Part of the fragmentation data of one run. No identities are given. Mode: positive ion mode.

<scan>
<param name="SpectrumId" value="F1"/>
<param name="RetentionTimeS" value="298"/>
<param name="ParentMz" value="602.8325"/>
<mz>120.080 231.170 219.113 499.288 180.101 187.071 101.070 201.087 481.271 258.109</mz>
<y>100.0 80.6 67.3 64.4 61.5 58.8 51.8 49.8 49.8 49.6</y>
</scan>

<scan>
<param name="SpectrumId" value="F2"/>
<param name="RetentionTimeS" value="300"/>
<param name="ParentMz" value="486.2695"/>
<mz>361.187 196.107 486.269 484.300 362.189 180.100 182.091 345.143 343.171 156.077</mz>
<y>100.0 34.4 25.1 16.6 16.1 15.2 14.2 8.7 8.7 8.4</y>
</scan>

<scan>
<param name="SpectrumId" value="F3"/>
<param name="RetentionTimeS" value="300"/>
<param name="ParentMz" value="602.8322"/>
<mz>180.102 129.101 120.079 601.182 235.113 187.070 132.101 284.084 311.061 269.072</mz>
<y>100.0 56.3 55.4 35.2 27.0 26.6 25.9 24.2 23.9 23.3</y>
</scan>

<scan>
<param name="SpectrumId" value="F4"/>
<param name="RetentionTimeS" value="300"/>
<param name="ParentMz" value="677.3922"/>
<mz>180.101 133.084 177.114 164.073 136.074 337.120 674.357 137.060 674.854 456.211</mz>
<y>100.0 75.2 46.7 41.5 36.4 34.4 33.1 31.6 30.5 29.8</y>
</scan>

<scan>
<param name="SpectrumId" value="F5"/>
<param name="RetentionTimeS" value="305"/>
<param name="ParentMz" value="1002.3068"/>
<mz>386.104 1002.308 548.158 840.254 147.044 387.107 293.103 370.107 841.254 710.210</mz>
<y>100.0 79.4 48.3 41.9 35.6 29.1 27.5 21.3 18.8 16.9</y>
</scan>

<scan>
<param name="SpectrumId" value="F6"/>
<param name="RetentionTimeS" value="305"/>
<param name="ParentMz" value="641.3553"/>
<mz>180.102 321.184 303.173 168.103 322.184 178.086 304.170 319.130 335.138 201.124</mz>
<y>100.0 38.1 33.1 27.4 20.9 15.2 14.5 13.8 11.9 11.5</y>
</scan>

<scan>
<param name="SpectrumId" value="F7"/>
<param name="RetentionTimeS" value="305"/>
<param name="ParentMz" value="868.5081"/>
<mz>866.494 868.507 180.102</mz>
<y>100.0 63.8 4.5</y>
</scan>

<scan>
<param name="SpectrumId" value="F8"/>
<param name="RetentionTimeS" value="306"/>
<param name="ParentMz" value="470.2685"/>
<mz>345.184 470.268 346.186 166.087 344.175 180.103 285.160 126.092 272.153</mz>
<y>100.0 48.6 21.8 10.9 7.2 5.3 5.2 3.8 3.1</y>
</scan>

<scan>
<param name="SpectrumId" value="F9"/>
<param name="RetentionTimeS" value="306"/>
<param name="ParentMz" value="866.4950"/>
<mz>866.495 421.108 180.103 147.111 164.068 225.160 178.094 830.804 166.082 293.187</mz>
<y>100.0 3.3 3.1 2.1 2.1 1.7 1.6 1.5 1.4 1.4</y>
</scan>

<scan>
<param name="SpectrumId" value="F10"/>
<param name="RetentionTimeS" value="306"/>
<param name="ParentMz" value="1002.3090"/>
<mz>386.104 1002.311 548.160 840.258 147.046 387.105 710.216 841.264 293.104 549.160</mz>
<y>100.0 82.2 52.9 38.0 32.1 29.0 24.2 23.6 17.8 15.9</y>
</scan>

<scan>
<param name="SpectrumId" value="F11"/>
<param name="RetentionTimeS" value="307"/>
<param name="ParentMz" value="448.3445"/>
<mz>448.343 180.104 430.103 430.332 168.102 446.319 160.078 431.337 301.118 248.095</mz>
<y>100.0 19.6 14.4 11.9 11.5 11.3 9.1 8.5 8.3 8.2</y>
</scan>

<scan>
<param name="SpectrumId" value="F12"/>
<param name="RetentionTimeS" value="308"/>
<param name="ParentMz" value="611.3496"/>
<mz>468.253 593.339 344.175 469.257 594.341 343.168 301.156 345.179 329.151 470.259</mz>
<y>100.0 54.4 52.2 29.3 20.5 18.8 12.8 10.9 7.8 7.7</y>
</scan>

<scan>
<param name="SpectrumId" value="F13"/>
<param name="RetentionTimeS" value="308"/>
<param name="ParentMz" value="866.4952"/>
<mz>866.497 583.160 303.172 180.104 584.173 421.109 473.227 182.082 396.328 173.089</mz>
<y>100.0 5.7 4.3 4.2 3.7 3.3 3.1 2.9 2.8 2.7</y>
</scan>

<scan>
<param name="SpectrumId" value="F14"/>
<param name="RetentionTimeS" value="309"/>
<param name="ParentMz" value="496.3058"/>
<mz>184.075 125.002 180.103 185.078 175.075 104.108 166.065 271.096 137.060 313.109</mz>
<y>100.0 13.6 12.5 9.3 7.0 6.8 5.6 5.6 5.5 5.5</y>
</scan>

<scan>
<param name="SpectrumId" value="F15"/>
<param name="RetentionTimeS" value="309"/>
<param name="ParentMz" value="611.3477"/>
<mz>468.251 593.337 344.174 469.255 594.339 343.167 301.156 345.177 329.152 180.103</mz>
<y>100.0 55.5 46.7 31.3 24.6 17.4 13.6 9.8 8.2 6.7</y>
</scan>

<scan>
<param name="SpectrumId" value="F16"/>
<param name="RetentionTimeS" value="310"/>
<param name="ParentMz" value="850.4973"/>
<mz>850.499 180.102 474.356 311.144 129.104 120.078 222.116 396.326 138.091 181.050</mz>
<y>100.0 1.3 0.7 0.7 0.6 0.6 0.6 0.6 0.5 0.5</y>
</scan>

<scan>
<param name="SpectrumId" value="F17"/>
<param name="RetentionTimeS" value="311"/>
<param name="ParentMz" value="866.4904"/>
<mz>866.490 866.362</mz>
<y>100.0 0.6</y>
</scan>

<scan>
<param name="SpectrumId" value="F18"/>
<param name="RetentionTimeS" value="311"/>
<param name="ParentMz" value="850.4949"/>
<mz>850.495 180.103 293.177 616.345 848.471 274.128 298.164 125.110 305.195 343.163</mz>
<y>100.0 1.3 1.0 1.0 1.0 0.8 0.7 0.7 0.7 0.7</y>
</scan>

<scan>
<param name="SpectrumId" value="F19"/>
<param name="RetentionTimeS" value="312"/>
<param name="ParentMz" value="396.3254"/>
<mz>396.325 164.036 295.143 178.086 180.102 203.108 363.134 152.069 380.169 235.146</mz>
<y>100.0 5.3 4.1 3.9 2.3 2.0 1.9 1.8 1.8 1.8</y>
</scan>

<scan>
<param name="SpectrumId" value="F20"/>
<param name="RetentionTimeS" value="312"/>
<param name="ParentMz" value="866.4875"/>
<mz>866.488 864.357 263.144 180.103 171.117 864.448 864.280 497.176 147.109 456.177</mz>
<y>100.0 0.8 0.8 0.8 0.7 0.7 0.6 0.6 0.6 0.6</y>
</scan>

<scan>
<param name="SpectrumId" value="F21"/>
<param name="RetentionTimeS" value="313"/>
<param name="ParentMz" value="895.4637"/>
<mz>187.108 180.100 244.091 209.089 216.092 357.176 431.162 868.509 168.101 123.043</mz>
<y>100.0 28.7 26.3 21.3 18.1 15.8 14.7 14.3 13.5 13.1</y>
</scan>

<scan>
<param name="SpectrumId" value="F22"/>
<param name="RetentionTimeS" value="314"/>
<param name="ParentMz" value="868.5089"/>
<mz>868.510 866.486</mz>
<y>100.0 0.9</y>
</scan>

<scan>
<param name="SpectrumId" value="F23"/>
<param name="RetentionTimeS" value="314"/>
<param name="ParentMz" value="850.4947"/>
<mz>850.495</mz>
<y>100.0</y>
</scan>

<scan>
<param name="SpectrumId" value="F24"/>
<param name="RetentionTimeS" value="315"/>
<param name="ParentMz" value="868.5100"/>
<mz>868.510</mz>
<y>100.0</y>
</scan>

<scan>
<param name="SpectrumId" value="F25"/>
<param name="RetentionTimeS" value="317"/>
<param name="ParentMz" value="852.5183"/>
<mz>852.520 850.494</mz>
<y>100.0 7.7</y>
</scan>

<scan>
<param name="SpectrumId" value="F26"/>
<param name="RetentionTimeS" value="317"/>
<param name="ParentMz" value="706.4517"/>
<mz>706.452 704.436 180.101</mz>
<y>100.0 3.1 0.8</y>
</scan>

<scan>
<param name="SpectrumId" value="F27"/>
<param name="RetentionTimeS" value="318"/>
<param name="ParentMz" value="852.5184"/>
<mz>852.520 850.494</mz>
<y>100.0 1.1</y>
</scan>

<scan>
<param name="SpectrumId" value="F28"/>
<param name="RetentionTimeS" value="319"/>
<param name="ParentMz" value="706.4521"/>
<mz>706.453 704.437 180.102</mz>
<y>100.0 2.2 0.9</y>
</scan>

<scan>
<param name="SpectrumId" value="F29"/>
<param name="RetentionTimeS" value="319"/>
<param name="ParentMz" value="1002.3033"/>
<mz>386.102 1002.302 370.107 548.155 147.044 293.101 387.106 371.110 710.208 549.158</mz>
<y>100.0 96.0 79.0 70.0 38.2 31.9 25.2 24.2 21.9 21.8</y>
</scan>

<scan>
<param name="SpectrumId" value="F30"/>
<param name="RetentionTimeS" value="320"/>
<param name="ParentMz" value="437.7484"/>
<mz>398.338 180.101 403.057 421.069 437.746 314.118 422.069 165.073 149.134 397.196</mz>
<y>100.0 92.2 75.1 74.4 61.3 59.9 56.9 46.9 45.7 45.7</y>
</scan>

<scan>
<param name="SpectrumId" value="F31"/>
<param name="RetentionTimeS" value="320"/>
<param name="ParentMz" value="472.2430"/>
<mz>180.101 347.159 181.105 168.065 303.170 124.076 168.100 348.164 197.092 398.342</mz>
<y>100.0 18.1 13.5 12.1 11.8 7.6 7.4 6.7 5.2 3.5</y>
</scan>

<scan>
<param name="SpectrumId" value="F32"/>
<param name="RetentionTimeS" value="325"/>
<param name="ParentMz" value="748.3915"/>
<mz>180.102 305.186 181.105 444.213 445.216</mz>
<y>100.0 10.7 10.2 8.4 3.3</y>
</scan>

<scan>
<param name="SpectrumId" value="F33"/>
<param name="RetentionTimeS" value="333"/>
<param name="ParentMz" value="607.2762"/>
<mz>607.276 589.264 180.102 303.170 590.267 464.179 482.191 529.242 304.171 591.273</mz>
<y>100.0 69.1 68.1 40.8 23.4 14.3 14.1 9.0 8.0 7.8</y>
</scan>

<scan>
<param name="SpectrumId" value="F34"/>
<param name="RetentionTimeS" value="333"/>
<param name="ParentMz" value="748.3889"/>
<mz>180.102 305.186 181.105 444.212 303.170 445.216</mz>
<y>100.0 12.3 11.1 10.5 4.9 3.0</y>
</scan>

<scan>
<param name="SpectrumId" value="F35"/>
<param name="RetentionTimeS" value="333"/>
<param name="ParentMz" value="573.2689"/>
<mz>317.113 130.064 444.213 299.102 318.116 426.205 554.119 536.109 180.102 319.124</mz>
<y>100.0 84.7 51.6 33.1 27.6 24.6 21.5 20.0 18.3 15.2</y>
</scan>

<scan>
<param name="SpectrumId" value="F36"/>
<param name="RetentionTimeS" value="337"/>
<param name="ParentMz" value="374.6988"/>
<mz>180.102 181.106 317.112 301.117 273.122 299.102 319.128 259.108 138.091 120.081</mz>
<y>100.0 14.3 12.6 12.4 12.0 11.9 8.8 5.8 5.2 4.1</y>
</scan>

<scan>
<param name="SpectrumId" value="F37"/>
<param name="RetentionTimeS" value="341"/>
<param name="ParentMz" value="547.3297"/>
<mz>422.242 298.168 547.336 272.152 299.173 180.101 297.160 421.235 271.137 423.247</mz>
<y>100.0 85.2 76.1 38.8 35.3 34.4 30.9 22.7 22.2 22.0</y>
</scan>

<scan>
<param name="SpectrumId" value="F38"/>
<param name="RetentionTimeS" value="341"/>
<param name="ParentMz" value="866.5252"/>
<mz>866.525 444.220 180.102 864.521 293.183 305.190 560.239 595.340 345.147 443.127</mz>
<y>100.0 19.0 15.9 13.8 13.1 12.2 10.4 10.4 9.9 9.5</y>
</scan>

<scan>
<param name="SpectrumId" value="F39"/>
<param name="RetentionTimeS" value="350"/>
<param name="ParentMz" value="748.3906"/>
<mz>180.102 746.374 444.211 275.175 454.197 181.104 593.334 305.185 468.248 748.381</mz>
<y>100.0 30.2 12.1 10.1 9.8 9.5 9.0 8.6 5.9 5.7</y>
</scan>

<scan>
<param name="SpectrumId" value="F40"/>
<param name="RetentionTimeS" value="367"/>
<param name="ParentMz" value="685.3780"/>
<mz>268.117 180.101 250.107 333.178 393.204 168.100 232.095 293.189 631.347 357.178</mz>
<y>100.0 57.0 50.5 45.0 41.7 36.0 33.7 28.7 28.1 24.3</y>
</scan>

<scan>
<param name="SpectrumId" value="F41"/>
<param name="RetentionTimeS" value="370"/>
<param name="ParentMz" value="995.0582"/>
<mz>490.351 180.098 129.104 995.052 375.222 491.362 303.170 289.089 595.353 157.102</mz>
<y>100.0 42.6 28.5 25.9 21.1 20.3 19.7 18.6 18.4 16.6</y>
</scan>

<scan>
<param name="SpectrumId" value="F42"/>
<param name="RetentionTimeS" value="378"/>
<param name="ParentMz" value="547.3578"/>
<mz>547.360 545.345 488.332 180.102 299.235 389.100 281.221 168.100 509.166 530.352</mz>
<y>100.0 37.3 26.0 17.1 14.8 12.4 12.3 11.7 11.1 10.6</y>
</scan>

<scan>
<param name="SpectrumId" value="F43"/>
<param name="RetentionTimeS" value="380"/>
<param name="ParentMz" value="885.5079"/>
<mz>885.509 883.498 180.101 760.431 595.352 593.328 343.164 466.231 591.314 592.324</mz>
<y>100.0 22.6 22.1 20.2 19.8 18.0 15.4 12.1 12.1 11.3</y>
</scan>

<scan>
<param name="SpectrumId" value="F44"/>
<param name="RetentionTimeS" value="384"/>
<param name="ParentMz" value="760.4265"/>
<mz>343.165 760.425 468.249 180.103 344.167 168.103 470.257 291.170 345.164 293.179</mz>
<y>100.0 33.8 30.2 22.7 16.8 9.9 8.0 6.1 6.1 5.8</y>
</scan>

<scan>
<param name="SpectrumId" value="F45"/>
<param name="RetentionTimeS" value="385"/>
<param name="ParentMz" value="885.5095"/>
<mz>885.510 180.100 468.250 883.499 595.340 593.329 271.058 343.163 293.181 594.326</mz>
<y>100.0 76.2 53.0 47.2 44.8 39.7 37.3 37.1 36.5 35.2</y>
</scan>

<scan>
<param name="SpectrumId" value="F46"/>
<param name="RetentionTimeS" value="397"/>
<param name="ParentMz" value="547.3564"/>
<mz>547.359 545.343 180.102 529.352 531.356 195.113 349.148 166.083 340.160 222.113</mz>
<y>100.0 41.6 30.5 27.5 12.8 12.1 12.1 10.6 10.4 10.3</y>
</scan>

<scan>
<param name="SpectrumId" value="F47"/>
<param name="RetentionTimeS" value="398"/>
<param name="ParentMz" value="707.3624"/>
<mz>707.363 582.280 595.346 457.194 470.263 583.283 439.185 564.268 596.352 290.102</mz>
<y>100.0 31.2 21.7 13.9 12.0 10.8 10.3 9.0 8.5 8.5</y>
</scan>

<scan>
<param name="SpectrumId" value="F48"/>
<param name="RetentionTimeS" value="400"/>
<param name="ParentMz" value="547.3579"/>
<mz>547.358 545.341 529.341 180.099 168.100 511.337 191.036 239.081 417.145 361.230</mz>
<y>100.0 67.2 17.2 16.8 12.8 11.4 9.8 9.5 9.3 9.2</y>
</scan>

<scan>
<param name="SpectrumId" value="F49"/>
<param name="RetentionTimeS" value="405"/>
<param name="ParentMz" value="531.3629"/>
<mz>531.364 529.347 180.103 271.101 133.063 166.084 277.178 210.090 108.086 133.102</mz>
<y>100.0 34.4 32.1 18.8 16.5 15.0 14.3 13.8 13.6 13.3</y>
</scan>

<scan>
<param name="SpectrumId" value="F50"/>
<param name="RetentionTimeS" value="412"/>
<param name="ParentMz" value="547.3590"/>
<mz>547.359 545.341 422.245 424.261 510.090 528.105 181.105 180.099 529.099 529.346</mz>
<y>100.0 59.0 34.1 25.9 25.0 15.0 13.0 12.9 10.9 10.3</y>
</scan>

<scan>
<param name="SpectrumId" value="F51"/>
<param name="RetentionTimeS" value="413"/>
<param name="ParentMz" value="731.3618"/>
<mz>617.331 492.246 618.331 327.164 315.166 180.101 619.335 202.083 190.082 367.159</mz>
<y>100.0 57.4 47.3 21.8 20.8 20.2 18.3 16.5 15.4 15.2</y>
</scan>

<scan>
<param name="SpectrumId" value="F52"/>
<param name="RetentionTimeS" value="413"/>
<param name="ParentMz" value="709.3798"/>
<mz>595.348 470.265 292.118 596.351 345.179 471.268 417.201 294.132 597.355 293.120</mz>
<y>100.0 59.8 51.4 33.2 15.4 14.4 12.3 11.8 9.2 8.2</y>
</scan>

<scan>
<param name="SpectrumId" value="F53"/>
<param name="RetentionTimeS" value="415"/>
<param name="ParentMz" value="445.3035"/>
<mz>445.301 107.085 145.101 180.098 207.118 175.111 271.201 168.104 139.110 154.088</mz>
<y>100.0 12.4 12.3 12.0 9.2 8.1 7.9 7.0 7.0 6.7</y>
</scan>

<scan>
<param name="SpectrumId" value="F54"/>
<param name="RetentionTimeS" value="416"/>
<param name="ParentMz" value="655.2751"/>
<mz>655.275 180.102 597.274 136.079 317.209 168.098 121.096 638.346 206.049 330.114</mz>
<y>100.0 3.8 2.3 2.2 2.2 2.1 2.0 2.0 2.0 2.0</y>
</scan>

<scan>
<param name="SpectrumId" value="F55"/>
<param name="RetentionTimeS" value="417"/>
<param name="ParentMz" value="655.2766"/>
<mz>655.276 180.099 205.099 323.124 361.205 237.135 596.264 168.104 236.132 375.190</mz>
<y>100.0 10.9 5.3 5.1 4.9 4.8 4.5 4.4 4.4 4.1</y>
</scan>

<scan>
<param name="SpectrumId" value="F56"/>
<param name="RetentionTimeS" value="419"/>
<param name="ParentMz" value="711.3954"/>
<mz>292.118 294.134 276.122 419.217 401.205 595.348 293.121 417.202 295.135 470.258</mz>
<y>100.0 86.4 33.7 28.4 28.2 19.6 18.8 16.9 13.8 13.0</y>
</scan>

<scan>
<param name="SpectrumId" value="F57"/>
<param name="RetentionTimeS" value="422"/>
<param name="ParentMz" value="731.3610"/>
<mz>617.331 618.333 492.245 202.082 595.346 493.244 596.352 327.167 315.165 439.183</mz>
<y>100.0 44.1 36.4 16.6 14.0 12.6 10.2 9.5 9.1 9.1</y>
</scan>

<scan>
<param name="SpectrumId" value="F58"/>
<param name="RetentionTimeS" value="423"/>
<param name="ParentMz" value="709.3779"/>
<mz>595.348 470.264 596.350 292.117 471.266 345.180 294.131 346.182 417.201 276.121</mz>
<y>100.0 73.8 46.0 39.1 22.8 21.8 13.5 11.0 9.7 8.3</y>
</scan>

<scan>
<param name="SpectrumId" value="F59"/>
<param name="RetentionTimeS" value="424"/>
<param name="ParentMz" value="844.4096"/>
<mz>595.348 596.352 470.264 552.229 471.265 597.355 345.180 842.400 534.226 208.058</mz>
<y>100.0 37.4 26.9 15.4 14.4 9.8 7.3 5.4 5.0 4.2</y>
</scan>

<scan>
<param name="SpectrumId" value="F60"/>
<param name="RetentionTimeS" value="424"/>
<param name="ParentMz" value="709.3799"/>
<mz>595.348 470.264 596.347 292.116 345.180 471.266 294.132 417.197 344.172 597.356</mz>
<y>100.0 68.4 34.2 23.2 21.1 19.2 16.1 12.5 10.1 8.4</y>
</scan>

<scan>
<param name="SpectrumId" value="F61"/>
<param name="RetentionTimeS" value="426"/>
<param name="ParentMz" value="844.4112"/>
<mz>595.347 596.350 470.263 471.268 597.349 427.148 552.233 345.176 180.102 428.150</mz>
<y>100.0 41.3 25.5 13.6 11.4 9.3 8.5 7.8 6.7 3.6</y>
</scan>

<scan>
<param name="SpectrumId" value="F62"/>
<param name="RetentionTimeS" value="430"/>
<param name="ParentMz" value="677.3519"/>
<mz>260.089 315.165 677.346 180.105 385.171 148.072 303.168 335.192 318.178 234.116</mz>
<y>100.0 56.9 34.8 34.5 32.7 18.4 18.4 16.2 15.5 15.3</y>
</scan>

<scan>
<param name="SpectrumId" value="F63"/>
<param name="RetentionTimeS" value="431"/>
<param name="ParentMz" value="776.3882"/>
<mz>359.123 206.081 360.127 162.093 180.100 287.131 294.188 166.084 373.172 183.112</mz>
<y>100.0 43.4 31.2 11.0 10.1 7.0 6.7 6.6 6.2 6.2</y>
</scan>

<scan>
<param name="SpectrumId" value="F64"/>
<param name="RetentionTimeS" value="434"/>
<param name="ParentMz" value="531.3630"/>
<mz>531.363 529.350 168.098 497.301 110.070 126.091 213.163 222.119 366.210 515.335</mz>
<y>100.0 85.4 31.8 18.7 18.6 16.6 16.4 16.0 15.8 15.7</y>
</scan>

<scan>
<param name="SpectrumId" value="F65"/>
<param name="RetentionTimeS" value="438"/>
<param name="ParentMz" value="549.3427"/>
<mz>180.101 257.164 134.096 181.104 547.357 510.092 528.101 529.105 511.098 258.164</mz>
<y>100.0 33.8 22.4 13.5 11.3 10.5 7.6 6.3 6.0 5.2</y>
</scan>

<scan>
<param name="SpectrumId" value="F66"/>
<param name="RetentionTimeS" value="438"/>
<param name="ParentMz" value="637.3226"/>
<mz>345.143 346.147 180.101 347.144 166.089 515.228 455.193 126.093 181.132 315.170</mz>
<y>100.0 25.4 19.2 10.5 4.0 4.0 3.9 3.7 3.7 3.7</y>
</scan>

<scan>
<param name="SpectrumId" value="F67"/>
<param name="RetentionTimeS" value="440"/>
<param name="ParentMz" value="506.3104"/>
<mz>196.060 178.050 160.038 197.062 145.103 132.044 134.061 179.056 135.032 161.043</mz>
<y>100.0 38.3 37.0 15.4 10.4 8.9 8.1 7.5 5.1 5.0</y>
</scan>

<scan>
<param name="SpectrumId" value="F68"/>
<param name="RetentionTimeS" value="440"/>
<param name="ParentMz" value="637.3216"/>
<mz>345.143 180.101 346.145 121.065 120.084 245.124 293.181 576.360 238.074 303.167</mz>
<y>100.0 20.2 20.1 8.9 5.9 5.9 5.6 5.1 5.0 5.0</y>
</scan>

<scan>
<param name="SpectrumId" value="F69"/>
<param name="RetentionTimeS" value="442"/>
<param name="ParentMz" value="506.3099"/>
<mz>196.060 178.049 160.038 197.063 134.058 132.046 179.051 153.042 161.044 135.035</mz>
<y>100.0 42.1 33.0 18.2 9.4 6.6 5.1 4.9 4.5 4.2</y>
</scan>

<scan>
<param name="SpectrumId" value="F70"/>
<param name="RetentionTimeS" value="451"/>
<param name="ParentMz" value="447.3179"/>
<mz>447.318 413.303 241.197 445.296 133.099 201.159 289.217 119.086 196.059 213.160</mz>
<y>100.0 10.6 10.4 9.6 9.3 9.0 8.6 8.6 8.6 8.2</y>
</scan>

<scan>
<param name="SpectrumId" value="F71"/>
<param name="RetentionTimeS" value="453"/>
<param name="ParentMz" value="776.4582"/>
<mz>180.101 484.280 485.279 359.194 160.041 305.186 181.107 595.346 302.120 168.099</mz>
<y>100.0 92.0 37.2 18.8 16.8 16.7 15.6 14.1 13.5 12.9</y>
</scan>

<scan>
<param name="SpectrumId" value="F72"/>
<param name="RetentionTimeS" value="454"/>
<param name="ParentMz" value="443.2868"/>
<mz>443.285 196.064 109.102 425.258 105.068 161.133 135.119 239.127 189.127 290.179</mz>
<y>100.0 8.0 7.8 6.2 5.8 5.8 5.4 5.2 5.1 4.6</y>
</scan>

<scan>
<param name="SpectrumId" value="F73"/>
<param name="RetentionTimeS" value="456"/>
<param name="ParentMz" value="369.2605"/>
<mz>369.261 210.219 193.123 286.066 227.215 183.093 104.033 304.117 246.106 105.069</mz>
<y>100.0 43.1 21.6 19.6 18.9 18.4 17.6 17.3 16.7 16.0</y>
</scan>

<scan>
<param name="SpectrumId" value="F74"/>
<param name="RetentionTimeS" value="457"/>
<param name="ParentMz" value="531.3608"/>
<mz>531.365 529.347 180.098 219.135 513.355 277.220 489.323 528.334 495.348 447.299</mz>
<y>100.0 85.5 23.1 18.8 18.5 18.2 18.1 17.8 17.7 17.5</y>
</scan>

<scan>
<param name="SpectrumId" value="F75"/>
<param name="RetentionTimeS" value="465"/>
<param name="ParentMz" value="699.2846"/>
<mz>699.284 562.254 563.262 564.259 180.100 503.242 512.234 126.088 181.108 583.353</mz>
<y>100.0 19.5 18.4 14.7 5.5 4.0 3.7 3.6 3.4 3.2</y>
</scan>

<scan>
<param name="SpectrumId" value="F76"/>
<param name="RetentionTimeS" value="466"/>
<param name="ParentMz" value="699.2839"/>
<mz>699.281 562.256 563.264 564.263 137.027 562.358 164.074 168.103 684.352 143.105</mz>
<y>100.0 21.1 15.5 7.8 7.6 3.3 3.0 3.0 2.9 2.6</y>
</scan>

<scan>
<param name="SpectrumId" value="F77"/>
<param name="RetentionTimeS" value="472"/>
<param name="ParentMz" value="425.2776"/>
<mz>425.274 121.099 114.091 159.117 133.097 257.194 147.117 131.119 95.088 173.095</mz>
<y>100.0 29.8 29.7 17.7 17.4 17.3 16.8 16.5 15.8 15.4</y>
</scan>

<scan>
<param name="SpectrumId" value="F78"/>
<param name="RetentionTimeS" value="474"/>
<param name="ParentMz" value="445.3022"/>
<mz>445.301 196.060 153.099 178.050 237.131 229.191 287.194 181.098 443.241 168.105</mz>
<y>100.0 30.7 25.4 21.4 18.7 17.3 15.5 15.3 15.3 15.2</y>
</scan>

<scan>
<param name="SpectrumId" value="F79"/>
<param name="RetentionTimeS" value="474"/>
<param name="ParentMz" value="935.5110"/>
<mz>500.214 599.284 600.285 387.135 595.356 180.102 472.219 546.115 290.078 501.225</mz>
<y>100.0 62.2 48.6 45.9 45.0 41.7 39.7 38.3 34.2 30.6</y>
</scan>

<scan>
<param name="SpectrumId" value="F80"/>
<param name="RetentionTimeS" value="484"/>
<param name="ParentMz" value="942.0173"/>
<mz>500.216 387.133 290.079 613.301 472.224 359.140 614.303 388.136 501.220 176.036</mz>
<y>100.0 61.5 55.6 52.8 30.2 22.8 19.8 18.7 17.8 16.6</y>
</scan>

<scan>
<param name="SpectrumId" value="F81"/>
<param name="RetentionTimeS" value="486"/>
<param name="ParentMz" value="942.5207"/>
<mz>500.217 613.298 387.134 472.226 290.079 614.299 728.413 618.365 483.288 511.309</mz>
<y>100.0 66.4 39.0 36.4 36.0 31.7 25.6 22.9 21.6 21.6</y>
</scan>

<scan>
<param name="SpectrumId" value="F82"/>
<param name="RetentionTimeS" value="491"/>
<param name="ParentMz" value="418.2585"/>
<mz>196.060 178.050 160.039 134.060 132.044 197.064 153.042 179.052 161.042 135.031</mz>
<y>100.0 74.1 48.6 11.0 11.0 10.9 8.7 7.7 5.8 5.1</y>
</scan>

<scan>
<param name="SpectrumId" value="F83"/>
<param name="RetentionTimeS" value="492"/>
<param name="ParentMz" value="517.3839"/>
<mz>517.385 515.369 141.066 184.074 431.311 487.374 514.360 515.305 449.249 135.113</mz>
<y>100.0 51.0 19.2 16.4 12.7 12.6 10.0 9.9 9.4 8.5</y>
</scan>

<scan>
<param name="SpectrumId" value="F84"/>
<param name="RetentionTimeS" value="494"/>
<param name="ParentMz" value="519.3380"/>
<mz>519.339 141.066 517.386 417.310 184.072 142.069 459.322 503.355 180.103 517.321</mz>
<y>100.0 94.5 51.5 14.4 14.2 10.6 9.6 8.2 7.9 7.8</y>
</scan>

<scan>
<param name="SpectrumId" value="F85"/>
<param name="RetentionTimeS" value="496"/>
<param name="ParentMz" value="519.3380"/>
<mz>141.064 519.341 517.383 417.312 516.371 180.098 184.075 137.094 459.324 431.243</mz>
<y>100.0 85.1 55.3 15.1 10.9 8.7 8.6 8.3 8.0 7.9</y>
</scan>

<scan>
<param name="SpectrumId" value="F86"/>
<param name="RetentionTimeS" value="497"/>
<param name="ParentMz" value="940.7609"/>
<mz>187.107 209.092 129.102 188.110 316.149 499.282 298.141 136.074 181.096 143.116</mz>
<y>100.0 17.6 17.4 14.0 11.1 10.1 8.3 7.4 6.8 6.3</y>
</scan>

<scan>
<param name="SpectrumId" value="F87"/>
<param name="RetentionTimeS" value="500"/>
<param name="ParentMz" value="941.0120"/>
<mz>187.107 546.112 129.102 548.300 547.364 298.139 547.115 549.298 545.341 209.090</mz>
<y>100.0 42.7 20.6 20.3 16.5 14.8 13.2 13.1 11.8 11.6</y>
</scan>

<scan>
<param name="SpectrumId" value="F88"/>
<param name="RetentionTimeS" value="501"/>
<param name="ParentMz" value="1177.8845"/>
<mz>357.279 358.281 375.289 785.593 339.266 786.598 376.291</mz>
<y>100.0 28.0 18.2 8.6 7.2 5.4 4.3</y>
</scan>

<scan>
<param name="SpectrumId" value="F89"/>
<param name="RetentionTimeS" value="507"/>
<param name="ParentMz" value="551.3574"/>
<mz>180.101 136.112 259.178 181.105 305.188 357.273 427.267 260.181 140.068 124.075</mz>
<y>100.0 30.5 23.2 11.1 5.2 4.9 4.3 4.3 3.9 3.8</y>
</scan>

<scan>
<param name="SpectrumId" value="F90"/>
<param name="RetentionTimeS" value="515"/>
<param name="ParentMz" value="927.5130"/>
<mz>484.221 371.137 583.289 171.114 456.227 372.247 372.136 584.282 260.162 274.084</mz>
<y>100.0 89.2 57.6 42.4 41.2 40.0 39.1 38.5 37.9 31.6</y>
</scan>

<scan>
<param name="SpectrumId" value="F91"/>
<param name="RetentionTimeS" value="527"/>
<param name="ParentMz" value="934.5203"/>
<mz>484.222 371.138 597.306 456.226 274.084 485.225 260.159 183.149 359.228 211.145</mz>
<y>100.0 98.9 60.0 43.5 38.6 34.1 28.7 28.6 26.5 24.5</y>
</scan>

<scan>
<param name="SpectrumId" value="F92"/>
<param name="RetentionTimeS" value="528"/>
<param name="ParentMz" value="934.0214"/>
<mz>484.222 371.138 597.307 183.149 343.141 485.231 171.110 456.226 598.306 143.118</mz>
<y>100.0 85.4 69.0 51.3 32.4 32.1 31.8 27.8 27.1 25.5</y>
</scan>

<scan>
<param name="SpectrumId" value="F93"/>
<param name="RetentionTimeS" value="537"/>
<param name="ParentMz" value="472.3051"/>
<mz>196.060 178.049 160.039 472.306 197.063 134.059 372.250 132.044 153.043 299.257</mz>
<y>100.0 53.2 38.1 31.0 11.6 9.5 9.2 8.6 7.1 7.0</y>
</scan>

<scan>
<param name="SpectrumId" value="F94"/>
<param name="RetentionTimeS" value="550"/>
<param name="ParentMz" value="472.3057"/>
<mz>196.060 178.049 472.305 160.039 197.063 454.295 179.053 134.059 372.252 132.044</mz>
<y>100.0 45.5 39.8 32.0 13.0 7.5 7.4 6.4 5.2 4.8</y>
</scan>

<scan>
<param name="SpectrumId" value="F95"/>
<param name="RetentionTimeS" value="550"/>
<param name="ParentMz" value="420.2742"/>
<mz>196.060 178.050 160.039 134.060 197.063 179.052 132.044 153.042 161.042 135.032</mz>
<y>100.0 63.8 38.9 10.4 10.0 8.1 7.9 5.3 4.7 3.4</y>
</scan>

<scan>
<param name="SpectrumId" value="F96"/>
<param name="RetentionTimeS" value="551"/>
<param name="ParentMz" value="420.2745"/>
<mz>196.060 178.050 160.039 197.063 134.060 132.045 179.053 153.041 161.042 135.031</mz>
<y>100.0 71.8 52.4 11.2 11.0 8.3 8.3 7.5 6.1 3.9</y>
</scan>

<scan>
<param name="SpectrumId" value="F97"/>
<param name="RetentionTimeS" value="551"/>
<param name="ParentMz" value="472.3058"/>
<mz>196.060 178.050 472.306 160.039 134.060 197.064 454.294 372.254 179.053 132.045</mz>
<y>100.0 47.0 37.1 31.7 9.9 9.0 6.1 5.6 4.5 4.3</y>
</scan>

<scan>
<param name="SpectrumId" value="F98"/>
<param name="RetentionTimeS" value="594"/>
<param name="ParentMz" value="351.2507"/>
<mz>351.251 349.232 98.975 131.073 293.225 95.085 119.084 171.114 240.091 319.159</mz>
<y>100.0 23.8 21.4 16.9 16.0 15.8 15.6 14.9 14.7 14.7</y>
</scan>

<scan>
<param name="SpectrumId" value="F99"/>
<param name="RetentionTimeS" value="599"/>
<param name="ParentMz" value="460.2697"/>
<mz>160.039 178.049 238.071 134.060 132.044 196.060 161.042 179.052 144.056 239.074</mz>
<y>100.0 49.9 31.4 26.7 13.0 11.3 9.2 4.6 4.2 4.2</y>
</scan>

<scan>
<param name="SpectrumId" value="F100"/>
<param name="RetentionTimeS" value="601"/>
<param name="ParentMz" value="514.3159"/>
<mz>160.039 178.049 238.070 339.290 134.061 372.249 494.329 177.129 512.333 497.308</mz>
<y>100.0 67.2 53.4 45.2 29.5 28.4 25.3 24.0 20.6 20.2</y>
</scan>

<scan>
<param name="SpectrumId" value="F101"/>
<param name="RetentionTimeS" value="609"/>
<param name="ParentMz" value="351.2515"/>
<mz>351.250 98.975 291.231 289.182 149.020 295.188 175.008 49.060 307.195 149.141</mz>
<y>100.0 12.0 10.0 8.1 8.0 6.0 5.5 5.0 5.0 4.8</y>
</scan>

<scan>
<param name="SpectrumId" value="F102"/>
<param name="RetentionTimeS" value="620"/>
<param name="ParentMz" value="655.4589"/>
<mz>351.250 352.253 355.191 337.181 327.227 356.195 353.255 323.254 324.256 338.183</mz>
<y>100.0 94.1 57.2 42.5 26.4 24.5 22.0 13.3 12.5 11.4</y>
</scan>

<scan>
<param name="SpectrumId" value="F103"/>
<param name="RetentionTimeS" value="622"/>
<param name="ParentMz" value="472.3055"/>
<mz>196.060 178.049 472.305 160.039 372.253 134.059 197.063 179.051 354.239 220.061</mz>
<y>100.0 46.1 29.3 28.5 9.6 9.3 9.0 7.6 7.1 6.5</y>
</scan>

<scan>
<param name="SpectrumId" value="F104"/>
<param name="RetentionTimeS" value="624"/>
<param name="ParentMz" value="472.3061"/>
<mz>196.060 178.049 160.039 472.305 372.253 197.064 134.059 354.242 132.044 220.060</mz>
<y>100.0 45.8 31.9 26.3 10.4 10.2 8.7 8.4 7.0 6.9</y>
</scan>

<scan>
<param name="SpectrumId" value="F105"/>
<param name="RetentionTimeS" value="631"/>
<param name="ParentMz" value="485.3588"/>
<mz>485.357 155.008 482.359 208.095 162.088 161.130 151.109 483.381 164.033 345.224</mz>
<y>100.0 15.3 13.8 12.8 9.5 8.5 8.4 8.4 8.2 7.9</y>
</scan>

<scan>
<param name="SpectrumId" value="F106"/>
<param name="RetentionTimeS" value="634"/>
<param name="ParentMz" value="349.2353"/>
<mz>349.235 215.103 95.098 126.099 52.970 178.130 70.051 109.099 167.013 131.085</mz>
<y>100.0 21.5 14.4 14.4 14.0 13.7 13.3 13.3 12.9 12.4</y>
</scan>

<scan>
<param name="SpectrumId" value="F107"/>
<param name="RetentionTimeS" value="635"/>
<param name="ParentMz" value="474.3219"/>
<mz>196.061 178.050 160.039 197.063 134.060 132.044 153.042 179.053 161.042</mz>
<y>100.0 50.1 32.6 8.4 6.5 6.2 5.6 5.2 3.4</y>
</scan>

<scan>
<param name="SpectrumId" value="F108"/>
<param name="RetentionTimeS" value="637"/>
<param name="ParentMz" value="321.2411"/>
<mz>321.239 113.060 145.100 160.126 177.124 231.179 192.873 219.221 143.037 201.159</mz>
<y>100.0 14.3 10.8 9.7 9.6 9.4 8.7 8.4 8.3 8.3</y>
</scan>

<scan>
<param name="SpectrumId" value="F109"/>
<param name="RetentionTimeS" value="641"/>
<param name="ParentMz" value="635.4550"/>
<mz>321.239 355.216 337.203 373.225 322.241 356.216 239.140 371.191 335.126 336.143</mz>
<y>100.0 32.3 31.5 25.5 24.7 13.3 9.8 8.9 8.8 8.6</y>
</scan>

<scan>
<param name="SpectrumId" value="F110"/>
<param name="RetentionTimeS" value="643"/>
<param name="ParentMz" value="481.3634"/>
<mz>481.364 355.212 165.089 185.134 343.216 95.086 350.247 329.245 350.139 397.313</mz>
<y>100.0 14.9 13.5 11.5 9.5 8.6 7.1 7.1 6.8 6.6</y>
</scan>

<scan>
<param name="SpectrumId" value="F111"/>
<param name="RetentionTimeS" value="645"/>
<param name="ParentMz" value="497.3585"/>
<mz>497.361 137.045 495.340 479.345 155.010 183.131 480.364 493.457 494.292 164.951</mz>
<y>100.0 30.2 20.6 19.2 17.4 10.6 10.5 10.5 9.4 9.3</y>
</scan>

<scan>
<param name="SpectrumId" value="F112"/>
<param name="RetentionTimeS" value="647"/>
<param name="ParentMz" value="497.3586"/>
<mz>497.357 479.349 137.044 495.346 155.010 109.103 345.234 189.165 205.097 359.224</mz>
<y>100.0 43.0 35.2 34.7 28.4 17.4 16.5 16.1 15.9 15.9</y>
</scan>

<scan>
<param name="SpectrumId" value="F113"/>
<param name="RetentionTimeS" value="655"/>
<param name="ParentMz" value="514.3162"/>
<mz>372.252 160.039 134.058 412.284 514.313 238.071 373.257 394.271 178.051 354.242</mz>
<y>100.0 74.6 69.3 67.4 63.8 57.0 47.0 42.4 33.0 31.6</y>
</scan>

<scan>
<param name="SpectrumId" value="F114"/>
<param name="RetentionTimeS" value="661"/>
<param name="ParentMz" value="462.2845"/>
<mz>160.039 178.049 238.071 134.060 196.060 132.044 161.042 239.074 144.055 179.054</mz>
<y>100.0 56.2 42.4 28.4 14.1 11.2 10.4 5.8 4.2 4.1</y>
</scan>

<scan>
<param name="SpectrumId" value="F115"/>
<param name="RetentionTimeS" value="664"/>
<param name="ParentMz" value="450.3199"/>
<mz>196.060 178.049 160.039 179.052 132.046 151.074 197.063 153.041 134.060 144.056</mz>
<y>100.0 60.4 45.7 9.6 9.5 8.5 8.2 7.8 7.5 7.2</y>
</scan>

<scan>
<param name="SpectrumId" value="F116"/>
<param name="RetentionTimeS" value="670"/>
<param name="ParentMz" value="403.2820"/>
<mz>403.283 285.176 303.187 283.137 319.155 301.146 401.350 297.113 267.165 286.191</mz>
<y>100.0 21.1 19.1 18.9 18.7 16.2 15.3 13.0 12.7 11.6</y>
</scan>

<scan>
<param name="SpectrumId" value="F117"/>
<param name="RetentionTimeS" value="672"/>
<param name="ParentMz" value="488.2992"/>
<mz>346.236 160.040 238.070 178.049 328.227 386.271 134.058 329.231 488.300 347.238</mz>
<y>100.0 79.0 56.0 49.3 43.0 38.7 30.6 27.6 23.1 21.5</y>
</scan>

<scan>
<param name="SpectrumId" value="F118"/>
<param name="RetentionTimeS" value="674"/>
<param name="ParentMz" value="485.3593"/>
<mz>346.236 160.038 386.267 328.225 178.049 238.071 485.357 134.059 196.057 428.281</mz>
<y>100.0 76.1 75.0 66.4 45.3 37.6 27.9 25.7 23.3 19.7</y>
</scan>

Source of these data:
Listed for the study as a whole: Homo sapiens, Rattus norvegicus
Mass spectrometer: maXis
Preparation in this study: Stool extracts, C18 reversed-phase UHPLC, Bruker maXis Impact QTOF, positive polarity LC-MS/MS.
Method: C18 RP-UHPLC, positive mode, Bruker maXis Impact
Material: stool
Project: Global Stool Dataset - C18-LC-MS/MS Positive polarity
